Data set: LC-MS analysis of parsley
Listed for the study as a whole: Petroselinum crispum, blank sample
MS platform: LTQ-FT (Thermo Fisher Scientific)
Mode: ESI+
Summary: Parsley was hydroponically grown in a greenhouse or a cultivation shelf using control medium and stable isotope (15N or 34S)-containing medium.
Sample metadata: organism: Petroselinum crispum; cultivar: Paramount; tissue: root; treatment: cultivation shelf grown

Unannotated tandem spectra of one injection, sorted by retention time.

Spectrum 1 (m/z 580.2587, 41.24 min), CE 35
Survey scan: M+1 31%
mass/charge | 562.4142 | 561.4420 | 418.1672 | 417.1857 | 211.0749 | 208.1194 | 179.0916 | 170.0453
Int. | 17 | 5 | 12 | 9 | 100 | 3 | 7 | 11

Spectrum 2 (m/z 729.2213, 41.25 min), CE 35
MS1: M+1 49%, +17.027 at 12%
mass/charge | 719.4019 | 711.2541 | 710.4581 | 709.4529 | 699.4056 | 684.8803 | 680.8645 | 657.3799 | 639.2332 | 598.6937 | 596.9820 | 567.1426 | 566.2795 | 553.2692 | 552.0369 | 551.3902 | 549.0258 | 547.3143 | 525.3085 | 517.4337 | 482.0858 | 456.5164 | 444.7569 | 435.3174 | 434.1296 | 433.3206 | 399.3604 | 369.3867 | 368.2201 | 355.3770 | 315.1971 | 303.2648 | 291.0858 | 273.0049 | 271.9724 | 271.1468
Int. | 8 | 53 | 41 | 29 | 7 | 28 | 10 | 10 | 9 | 20 | 34 | 63 | 73 | 13 | 7 | 7 | 8 | 8 | 12 | 9 | 10 | 12 | 12 | 37 | 30 | 8 | 9 | 9 | 11 | 13 | 14 | 12 | 11 | 10 | 36 | 100

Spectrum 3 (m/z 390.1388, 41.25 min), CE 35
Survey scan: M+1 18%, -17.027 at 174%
mass/charge | 373.8143 | 372.8048 | 356.0447 | 345.0541 | 303.2096 | 287.2223 | 278.9885 | 259.9897 | 211.9759 | 211.0113 | 198.0377 | 197.0333 | 167.0074 | 148.9527
Int. | 100 | 19 | 26 | 4 | 4 | 5 | 9 | 4 | 3 | 4 | 10 | 5 | 9 | 34

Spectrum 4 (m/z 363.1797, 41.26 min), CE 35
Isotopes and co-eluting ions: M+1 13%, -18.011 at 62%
mass/charge | 347.9639 | 346.2992 | 345.1059 | 335.2728 | 334.2618 | 327.0591 | 322.1462 | 319.1500 | 318.0885 | 317.1356 | 316.3272 | 303.2946 | 302.1599 | 301.0374 | 299.2506 | 263.0847 | 244.9415 | 242.2542 | 234.1364 | 203.2085 | 200.9778
Int. | 3 | 5 | 100 | 8 | 4 | 12 | 3 | 3 | 4 | 7 | 4 | 14 | 6 | 4 | 8 | 26 | 5 | 4 | 10 | 5 | 4

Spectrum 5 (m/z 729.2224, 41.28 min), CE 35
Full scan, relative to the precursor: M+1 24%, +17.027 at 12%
mass/charge | 714.5220 | 711.4175 | 710.4506 | 707.0150 | 702.5427 | 701.3435 | 695.9476 | 685.6093 | 669.5070 | 659.5172 | 650.2909 | 641.3647 | 640.7138 | 605.0158 | 597.1778 | 590.2625 | 581.2092 | 579.0945 | 578.4509 | 567.3156 | 566.1999 | 565.3718 | 550.4609 | 517.3048 | 512.9354 | 471.2286 | 435.0428 | 433.3112 | 417.3560 | 403.2795 | 379.3207 | 369.0355 | 303.2598 | 272.1921 | 271.2275 | 247.7380
Int. | 7 | 100 | 42 | 19 | 19 | 9 | 24 | 57 | 11 | 22 | 8 | 9 | 8 | 15 | 26 | 8 | 13 | 9 | 9 | 59 | 77 | 10 | 29 | 16 | 12 | 25 | 8 | 10 | 17 | 8 | 15 | 7 | 13 | 36 | 71 | 15

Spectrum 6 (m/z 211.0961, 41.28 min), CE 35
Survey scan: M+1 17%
mass/charge | 196.0866 | 193.0748 | 183.0571 | 179.0348 | 170.0142 | 165.1483 | 151.0716 | 147.0573
Int. | 11 | 8 | 9 | 100 | 39 | 8 | 4 | 11

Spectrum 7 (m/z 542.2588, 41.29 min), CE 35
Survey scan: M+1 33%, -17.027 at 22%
mass/charge | 526.1554 | 525.2693 | 524.5938 | 515.7166 | 512.5524 | 509.3701 | 507.2999 | 499.3263 | 489.3068 | 483.5672 | 479.3425 | 471.7225 | 466.4892 | 453.2603 | 431.4166 | 422.2285 | 414.2807 | 412.4935 | 411.2142 | 388.9914 | 375.1364 | 366.8228 | 363.7217 | 346.0435 | 345.0743 | 344.1483 | 337.3441 | 335.3321 | 329.2378 | 328.2744 | 327.1843 | 319.3699
Int. | 10 | 100 | 11 | 3 | 4 | 3 | 19 | 4 | 12 | 4 | 3 | 5 | 6 | 3 | 6 | 5 | 12 | 4 | 17 | 6 | 5 | 8 | 67 | 97 | 48 | 5 | 4 | 6 | 3 | 48 | 13 | 7

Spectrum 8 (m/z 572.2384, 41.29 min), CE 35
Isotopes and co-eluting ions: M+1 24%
mass/charge | 554.2662 | 497.3704 | 443.2086 | 297.2359 | 265.1096
Int. | 7 | 11 | 100 | 22 | 6

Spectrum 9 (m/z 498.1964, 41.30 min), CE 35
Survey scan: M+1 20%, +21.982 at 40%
mass/charge | 488.9310 | 481.0445 | 480.3987 | 479.3717 | 462.9803 | 462.1356 | 412.3871 | 335.8688 | 319.1300 | 317.0493 | 301.1468 | 283.2285 | 238.1723 | 231.1884 | 155.0284 | 146.9921
Int. | 7 | 4 | 36 | 6 | 16 | 11 | 6 | 8 | 48 | 3 | 100 | 4 | 4 | 4 | 20 | 19

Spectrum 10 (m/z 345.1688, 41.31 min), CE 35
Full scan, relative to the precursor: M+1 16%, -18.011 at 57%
mass/charge | 327.1261 | 309.2582 | 301.0887 | 299.1457 | 295.1578
Int. | 100 | 3 | 6 | 4 | 8

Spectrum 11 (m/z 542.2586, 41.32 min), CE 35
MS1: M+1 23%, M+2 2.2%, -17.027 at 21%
mass/charge | 533.7219 | 525.4449 | 524.6875 | 523.7930 | 521.5522 | 508.3137 | 507.3328 | 503.5451 | 499.2906 | 490.1914 | 489.0380 | 481.4049 | 478.7653 | 462.0167 | 423.3201 | 418.6934 | 414.2519 | 413.3376 | 411.3302 | 404.2993 | 380.3533 | 364.1375 | 363.3509 | 362.3624 | 346.6658 | 346.0131 | 345.0024 | 328.2965 | 327.1810 | 321.3967 | 296.2636 | 295.0494 | 289.2905 | 275.2875 | 248.2675 | 213.1888
Int. | 9 | 78 | 21 | 7 | 5 | 4 | 5 | 8 | 10 | 4 | 8 | 4 | 5 | 13 | 6 | 5 | 11 | 4 | 13 | 5 | 5 | 19 | 65 | 28 | 5 | 100 | 51 | 66 | 34 | 8 | 11 | 6 | 8 | 6 | 8 | 5

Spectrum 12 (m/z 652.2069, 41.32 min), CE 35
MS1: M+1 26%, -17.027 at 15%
mass/charge | 635.3806 | 634.4240 | 617.4167 | 489.2344 | 476.2483 | 459.0898 | 442.1323 | 440.9952 | 425.9868 | 425.0893 | 424.3240 | 423.0499 | 411.0860 | 407.9780 | 407.0657 | 406.4250 | 405.1409 | 389.1220 | 371.1530 | 320.9151 | 319.1318 | 302.9390 | 301.2405 | 285.0293 | 278.1631 | 277.1527 | 273.1238 | 250.1348 | 248.8310 | 236.1536 | 235.1172 | 230.9340 | 213.0325 | 212.0934 | 211.0534 | 203.1093
Int. | 6 | 14 | 8 | 5 | 7 | 13 | 10 | 22 | 5 | 31 | 33 | 86 | 5 | 5 | 45 | 23 | 8 | 44 | 6 | 4 | 19 | 8 | 10 | 5 | 8 | 39 | 6 | 5 | 29 | 6 | 75 | 31 | 5 | 7 | 100 | 12

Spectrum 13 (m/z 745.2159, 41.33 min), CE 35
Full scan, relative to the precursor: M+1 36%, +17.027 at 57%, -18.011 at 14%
mass/charge | 734.0400 | 727.3814 | 710.3537 | 699.3572 | 685.6561 | 665.8242 | 641.6440 | 620.6910 | 616.3532 | 614.9433 | 599.4049 | 594.5325 | 583.7825 | 583.1771 | 579.7520 | 576.3644 | 569.5223 | 568.2155 | 564.4346 | 546.5596 | 513.2147 | 503.8685 | 500.5203 | 474.4245 | 462.4380 | 451.5527 | 442.3240 | 428.3842 | 419.7737 | 401.3711 | 373.4245 | 355.3292 | 341.1199 | 320.2184 | 303.2782 | 256.2822
Int. | 46 | 100 | 27 | 8 | 23 | 12 | 7 | 10 | 34 | 12 | 20 | 26 | 19 | 14 | 6 | 10 | 13 | 9 | 16 | 7 | 11 | 12 | 27 | 7 | 10 | 15 | 35 | 31 | 10 | 11 | 12 | 23 | 39 | 19 | 8 | 7

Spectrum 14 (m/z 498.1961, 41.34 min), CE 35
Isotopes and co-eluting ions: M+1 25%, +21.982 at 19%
mass/charge | 480.4238 | 479.5251 | 463.0403 | 462.1533 | 412.3786 | 319.0112 | 300.9460 | 154.9658 | 146.9819
Int. | 25 | 11 | 9 | 5 | 3 | 46 | 100 | 23 | 22

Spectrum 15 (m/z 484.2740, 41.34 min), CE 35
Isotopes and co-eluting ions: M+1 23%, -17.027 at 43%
mass/charge | 466.3258 | 448.3423 | 430.3932
Int. | 100 | 39 | 5

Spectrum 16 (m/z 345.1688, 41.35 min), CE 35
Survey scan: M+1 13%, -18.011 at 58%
mass/charge | 327.1819 | 301.1034 | 295.1927 | 137.0492
Int. | 100 | 4 | 7 | 4

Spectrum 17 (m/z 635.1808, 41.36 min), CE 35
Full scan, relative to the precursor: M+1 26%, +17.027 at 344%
mass/charge | 617.2297 | 616.3024 | 597.0953 | 591.3001 | 590.4462 | 589.5501 | 588.8932 | 569.7466 | 560.6953 | 559.2464 | 553.5452 | 522.4819 | 506.4778 | 505.5110 | 504.4232 | 503.2668 | 488.2486 | 487.3785 | 473.2731 | 472.3043 | 459.1605 | 451.3383 | 426.5092 | 423.4393 | 408.0048 | 398.7896 | 333.1428 | 323.2447 | 322.3243 | 312.2130 | 311.0202 | 309.2999 | 301.2096 | 270.9780 | 245.2125 | 189.1375
Int. | 56 | 100 | 14 | 9 | 19 | 12 | 81 | 34 | 26 | 9 | 7 | 8 | 10 | 35 | 15 | 7 | 14 | 11 | 14 | 9 | 28 | 10 | 7 | 13 | 10 | 17 | 7 | 28 | 25 | 8 | 11 | 11 | 12 | 7 | 12 | 7

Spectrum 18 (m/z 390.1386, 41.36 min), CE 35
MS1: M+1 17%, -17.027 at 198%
mass/charge | 373.9591 | 373.2707 | 362.9324 | 356.2079 | 355.1212 | 310.3402 | 303.1742 | 279.1167 | 259.9854 | 198.0374 | 197.0243 | 167.0050 | 149.0246
Int. | 100 | 52 | 3 | 17 | 3 | 3 | 4 | 10 | 14 | 6 | 7 | 13 | 43

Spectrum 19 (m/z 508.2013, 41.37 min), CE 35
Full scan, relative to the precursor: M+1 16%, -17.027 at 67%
mass/charge | 499.1057 | 491.4227 | 490.3636 | 489.2425 | 473.2979 | 472.5370 | 464.4395 | 462.0497 | 446.1759 | 445.1993 | 443.2060 | 440.4272 | 433.5321 | 422.8401 | 395.9668 | 379.1361 | 346.2056 | 333.3553 | 318.3341 | 314.8239 | 308.3590 | 290.3134 | 282.9511 | 265.0908 | 247.0503
Int. | 5 | 3 | 100 | 15 | 3 | 5 | 8 | 5 | 4 | 10 | 5 | 4 | 4 | 7 | 4 | 11 | 7 | 19 | 5 | 3 | 4 | 4 | 9 | 14 | 12

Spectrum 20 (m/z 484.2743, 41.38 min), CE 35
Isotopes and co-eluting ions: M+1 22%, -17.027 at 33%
mass/charge | 466.3635 | 448.3529 | 430.4070
Int. | 100 | 48 | 4

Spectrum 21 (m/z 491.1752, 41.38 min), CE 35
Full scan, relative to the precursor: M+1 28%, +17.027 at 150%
mass/charge | 482.0711 | 473.3407 | 472.4170 | 468.8058 | 460.1059 | 455.1191 | 450.8690 | 445.8757 | 444.9317 | 440.4264 | 434.2155 | 427.2408 | 424.3457 | 407.3530 | 384.2503 | 376.9954 | 374.2372 | 362.2324 | 361.1868 | 360.2805 | 345.0380 | 336.3808 | 329.1211 | 328.0988 | 322.3719 | 317.7238 | 316.2112 | 315.2662 | 303.2953 | 287.3459 | 270.9216 | 252.9526 | 233.0159
Int. | 10 | 30 | 23 | 10 | 9 | 10 | 5 | 4 | 3 | 4 | 3 | 7 | 5 | 5 | 6 | 4 | 6 | 3 | 5 | 5 | 5 | 7 | 5 | 7 | 8 | 3 | 6 | 100 | 3 | 7 | 3 | 3 | 3

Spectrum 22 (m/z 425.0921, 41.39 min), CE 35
mass/charge | 415.9292 | 408.1861 | 407.0922 | 406.4148 | 403.3343 | 395.0980 | 389.2142 | 383.9973 | 381.2096 | 380.1849 | 378.7766 | 360.0732 | 353.0832 | 348.2037 | 345.0188 | 344.0471 | 337.1585 | 336.1664 | 303.1010 | 302.1898 | 273.0242 | 263.2024 | 261.0254 | 259.1396 | 257.3059 | 248.9343 | 247.8286 | 244.9651 | 230.9942 | 227.1640 | 213.1924 | 177.0902 | 126.9989
Int. | 8 | 4 | 98 | 48 | 3 | 6 | 19 | 8 | 3 | 11 | 7 | 3 | 3 | 5 | 3 | 6 | 8 | 3 | 7 | 4 | 4 | 100 | 6 | 5 | 4 | 14 | 9 | 11 | 25 | 3 | 4 | 10 | 3

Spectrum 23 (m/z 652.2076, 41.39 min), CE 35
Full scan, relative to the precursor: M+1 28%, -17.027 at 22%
mass/charge | 635.3580 | 634.5322 | 617.2017 | 562.9941 | 499.2853 | 458.9821 | 442.0042 | 440.9938 | 440.3326 | 426.0653 | 425.0157 | 424.3154 | 423.0662 | 407.9541 | 407.0409 | 406.3105 | 405.1422 | 390.1474 | 389.1189 | 371.1162 | 320.2751 | 319.1526 | 302.9671 | 301.2997 | 277.0982 | 273.1424 | 260.8715 | 248.9815 | 248.3056 | 236.0966 | 235.0196 | 231.0319 | 223.1322 | 212.1369 | 211.0071 | 203.1224
Int. | 11 | 18 | 6 | 4 | 4 | 21 | 11 | 20 | 7 | 8 | 40 | 27 | 90 | 5 | 54 | 16 | 12 | 5 | 44 | 5 | 6 | 13 | 10 | 7 | 22 | 4 | 6 | 20 | 5 | 8 | 63 | 34 | 5 | 10 | 100 | 9

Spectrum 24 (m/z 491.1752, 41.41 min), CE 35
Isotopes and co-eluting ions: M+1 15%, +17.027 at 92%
mass/charge | 481.6502 | 474.3601 | 473.2780 | 472.1490 | 460.0196 | 457.7575 | 455.2948 | 453.3971 | 448.4129 | 447.2579 | 445.4140 | 443.3375 | 434.4681 | 431.2550 | 424.7778 | 417.4159 | 401.3923 | 379.0841 | 359.3664 | 355.1402 | 341.1106 | 337.2736 | 336.2501 | 335.1006 | 334.1066 | 333.0630 | 328.9929 | 318.2029 | 316.1888 | 315.1430 | 303.1930 | 287.1426 | 283.1260 | 263.1451 | 247.1497 | 239.0637
Int. | 15 | 4 | 39 | 15 | 4 | 8 | 9 | 5 | 5 | 5 | 7 | 3 | 5 | 11 | 4 | 4 | 6 | 4 | 7 | 5 | 5 | 4 | 8 | 10 | 11 | 21 | 8 | 4 | 7 | 100 | 4 | 5 | 6 | 3 | 10 | 3

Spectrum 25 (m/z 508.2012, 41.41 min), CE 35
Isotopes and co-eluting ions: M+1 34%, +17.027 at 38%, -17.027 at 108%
mass/charge | 502.2240 | 491.2613 | 490.3756 | 489.3112 | 478.1763 | 477.2979 | 472.2929 | 464.4824 | 462.3528 | 444.9162 | 444.0244 | 438.7941 | 434.5099 | 425.2231 | 420.3675 | 395.4576 | 379.2007 | 375.9942 | 369.9308 | 359.8454 | 355.1536 | 346.3293 | 344.0801 | 333.3183 | 322.1111 | 303.1761 | 299.0938 | 295.1707 | 287.2639 | 282.8779 | 281.1954 | 270.2083 | 265.0037 | 247.2680 | 194.7739 | 179.0233
Int. | 8 | 8 | 100 | 27 | 9 | 24 | 11 | 11 | 11 | 25 | 13 | 4 | 5 | 9 | 4 | 5 | 17 | 6 | 6 | 3 | 4 | 9 | 11 | 19 | 3 | 3 | 5 | 5 | 3 | 19 | 3 | 3 | 13 | 14 | 4 | 5

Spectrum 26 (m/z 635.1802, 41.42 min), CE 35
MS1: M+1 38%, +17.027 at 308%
mass/charge | 626.0909 | 625.4052 | 617.5074 | 616.2562 | 613.4207 | 601.5982 | 599.1955 | 598.0377 | 590.5388 | 589.1320 | 582.5897 | 578.2216 | 571.3735 | 570.2288 | 567.2296 | 561.9153 | 560.3832 | 559.4540 | 550.4498 | 540.4282 | 512.4465 | 505.4648 | 502.9869 | 488.2650 | 487.3126 | 473.2138 | 472.2086 | 469.1382 | 459.0171 | 441.2091 | 398.4009 | 368.0749 | 323.2272 | 311.0405 | 289.2435 | 277.3195
Int. | 28 | 25 | 95 | 100 | 14 | 15 | 25 | 16 | 14 | 29 | 16 | 13 | 22 | 19 | 16 | 19 | 33 | 29 | 12 | 12 | 17 | 57 | 32 | 15 | 40 | 20 | 18 | 12 | 57 | 13 | 11 | 22 | 32 | 23 | 14 | 14

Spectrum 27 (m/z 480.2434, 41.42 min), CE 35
mass/charge | 472.3381 | 471.5178 | 463.5205 | 462.3345 | 458.3241 | 437.3186 | 434.1479 | 418.3184 | 416.4046 | 398.9417 | 394.3234 | 392.4654 | 334.1900 | 313.2002
Int. | 5 | 5 | 4 | 100 | 4 | 4 | 6 | 4 | 5 | 5 | 7 | 7 | 3 | 3

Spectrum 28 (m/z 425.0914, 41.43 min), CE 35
mass/charge | 416.2329 | 407.1740 | 403.2990 | 397.1862 | 392.8351 | 389.0816 | 388.2166 | 381.2358 | 380.2938 | 379.2380 | 377.9809 | 371.2293 | 365.2174 | 364.2993 | 363.1915 | 350.2758 | 349.2323 | 337.1857 | 322.7498 | 321.2322 | 303.1661 | 284.3367 | 283.2714 | 273.2748 | 263.1364 | 248.8829 | 245.2210 | 231.1430 | 176.9178
Int. | 4 | 98 | 7 | 6 | 4 | 34 | 14 | 6 | 7 | 17 | 4 | 4 | 3 | 8 | 6 | 4 | 9 | 4 | 5 | 4 | 14 | 3 | 3 | 5 | 100 | 11 | 7 | 21 | 11

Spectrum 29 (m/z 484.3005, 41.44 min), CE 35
mass/charge | 466.3654 | 448.3510 | 430.3383
Int. | 100 | 41 | 4

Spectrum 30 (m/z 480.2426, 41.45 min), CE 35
mass/charge | 471.7743 | 470.9185 | 463.4110 | 462.4312 | 461.4287 | 449.4594 | 444.3791 | 436.3517 | 434.3439 | 421.7376 | 397.1205 | 394.3742 | 390.8806 | 381.0981 | 378.2359 | 364.3367 | 351.1082 | 350.1339 | 321.1081 | 313.2382 | 303.3142 | 248.8263
Int. | 9 | 4 | 6 | 100 | 7 | 5 | 6 | 6 | 5 | 5 | 6 | 17 | 3 | 4 | 4 | 5 | 7 | 6 | 4 | 6 | 5 | 4

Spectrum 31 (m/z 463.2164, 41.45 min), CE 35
mass/charge | 445.3764 | 444.4887 | 427.1030 | 401.1902 | 383.4168 | 377.2266 | 301.0786 | 283.2333 | 204.9670 | 154.9755 | 146.9785
Int. | 33 | 11 | 7 | 100 | 7 | 33 | 95 | 13 | 3 | 80 | 57

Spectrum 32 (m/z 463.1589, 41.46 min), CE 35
mass/charge | 453.8476 | 445.2962 | 444.4128 | 427.2388 | 426.3136 | 419.1874 | 409.1577 | 401.3306 | 383.3520 | 377.2617 | 341.2935 | 325.1234 | 301.1950 | 283.1670 | 161.0167 | 155.0587 | 146.9880
Int. | 8 | 36 | 20 | 5 | 3 | 4 | 3 | 100 | 12 | 30 | 4 | 5 | 96 | 10 | 5 | 83 | 64

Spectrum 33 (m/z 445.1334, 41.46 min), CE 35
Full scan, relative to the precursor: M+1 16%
mass/charge | 427.2361 | 426.1555 | 409.2812 | 407.9910 | 305.2902 | 303.1552 | 283.0214 | 265.1351 | 247.0476 | 181.0605 | 151.0354
Int. | 55 | 17 | 6 | 11 | 5 | 9 | 23 | 16 | 100 | 3 | 5

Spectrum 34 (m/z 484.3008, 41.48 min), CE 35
mass/charge | 466.3867 | 448.4479 | 430.4682
Int. | 100 | 42 | 4

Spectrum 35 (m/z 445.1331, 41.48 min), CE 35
mass/charge | 435.7340 | 427.3296 | 426.3426 | 409.2306 | 408.3419 | 379.9721 | 305.1807 | 303.2292 | 283.0403 | 265.0025 | 247.0494 | 181.0016 | 151.0300
Int. | 3 | 46 | 10 | 5 | 5 | 5 | 5 | 8 | 15 | 24 | 100 | 4 | 4

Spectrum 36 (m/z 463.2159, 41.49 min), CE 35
mass/charge | 445.4061 | 444.5202 | 427.4246 | 419.2591 | 401.2336 | 383.1770 | 377.3755 | 367.1668 | 325.3800 | 301.0627 | 283.2402 | 154.9840 | 146.9567
Int. | 24 | 17 | 4 | 4 | 49 | 5 | 22 | 4 | 3 | 100 | 14 | 76 | 76

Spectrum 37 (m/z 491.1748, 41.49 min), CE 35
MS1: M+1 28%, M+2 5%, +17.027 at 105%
mass/charge | 483.9356 | 482.4448 | 474.3913 | 473.4914 | 465.9450 | 464.8794 | 457.4225 | 456.2936 | 455.0780 | 449.3207 | 446.5059 | 445.5273 | 437.3458 | 436.2088 | 435.1390 | 432.3615 | 430.3561 | 426.9489 | 417.1531 | 416.2801 | 412.4150 | 390.2128 | 386.2624 | 379.0385 | 363.1642 | 354.3732 | 345.2281 | 321.3107 | 316.2032 | 315.3427 | 294.1577 | 247.2798 | 226.9662 | 179.0759 | 162.9427 | 160.9532
Int. | 9 | 8 | 64 | 53 | 14 | 23 | 14 | 8 | 10 | 10 | 14 | 22 | 8 | 8 | 9 | 7 | 8 | 10 | 20 | 11 | 15 | 18 | 15 | 8 | 54 | 8 | 49 | 8 | 74 | 100 | 9 | 13 | 15 | 8 | 11 | 8

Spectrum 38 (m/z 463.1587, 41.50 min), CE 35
mass/charge | 445.2294 | 444.2381 | 427.3328 | 419.1008 | 417.2798 | 409.4226 | 401.2381 | 383.3057 | 382.3622 | 377.3314 | 341.3289 | 325.1171 | 301.2163 | 283.1294 | 243.1523 | 160.8808 | 155.0092 | 147.0880
Int. | 38 | 16 | 5 | 5 | 3 | 3 | 62 | 4 | 3 | 19 | 4 | 4 | 100 | 13 | 5 | 4 | 85 | 82

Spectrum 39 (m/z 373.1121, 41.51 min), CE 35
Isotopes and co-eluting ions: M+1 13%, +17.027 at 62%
mass/charge | 355.2267 | 354.3646 | 349.8544 | 345.8033 | 344.7126 | 343.2166 | 341.3347 | 337.1779 | 334.1994 | 329.2850 | 328.0619 | 327.2575 | 323.1197 | 318.1871 | 311.0241 | 310.3398 | 309.0511 | 308.2504 | 298.9474 | 294.9787 | 283.0966 | 267.2855 | 258.1866 | 242.1260 | 240.9790 | 227.1524 | 221.2449 | 218.0803 | 199.0861 | 189.0540 | 187.1454 | 178.9596 | 170.1319 | 151.9941 | 151.0258 | 137.9087
Int. | 77 | 100 | 6 | 8 | 12 | 14 | 22 | 18 | 11 | 8 | 8 | 18 | 11 | 7 | 13 | 5 | 6 | 29 | 10 | 6 | 17 | 14 | 6 | 8 | 32 | 10 | 5 | 8 | 5 | 17 | 5 | 9 | 7 | 5 | 18 | 5

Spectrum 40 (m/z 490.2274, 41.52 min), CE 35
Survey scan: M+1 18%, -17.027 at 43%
mass/charge | 481.9296 | 481.1956 | 473.3650 | 472.2445 | 471.2524 | 460.3560 | 459.5511 | 455.1074 | 454.4283 | 446.3900 | 444.4115 | 428.8179 | 424.2502 | 418.6706 | 416.7818 | 415.3163 | 402.2120 | 398.3806 | 393.4365 | 361.2405 | 358.3309 | 352.2837 | 343.1422 | 335.1880 | 334.2533 | 333.2662 | 328.3143 | 315.2557 | 314.2324 | 309.3576 | 279.2328 | 278.2383 | 224.7398 | 189.1564 | 186.7729 | 151.1348
Int. | 7 | 19 | 22 | 98 | 14 | 7 | 5 | 12 | 19 | 4 | 16 | 5 | 4 | 9 | 11 | 6 | 9 | 5 | 6 | 23 | 6 | 4 | 24 | 21 | 14 | 100 | 5 | 10 | 8 | 7 | 5 | 8 | 5 | 17 | 5 | 5
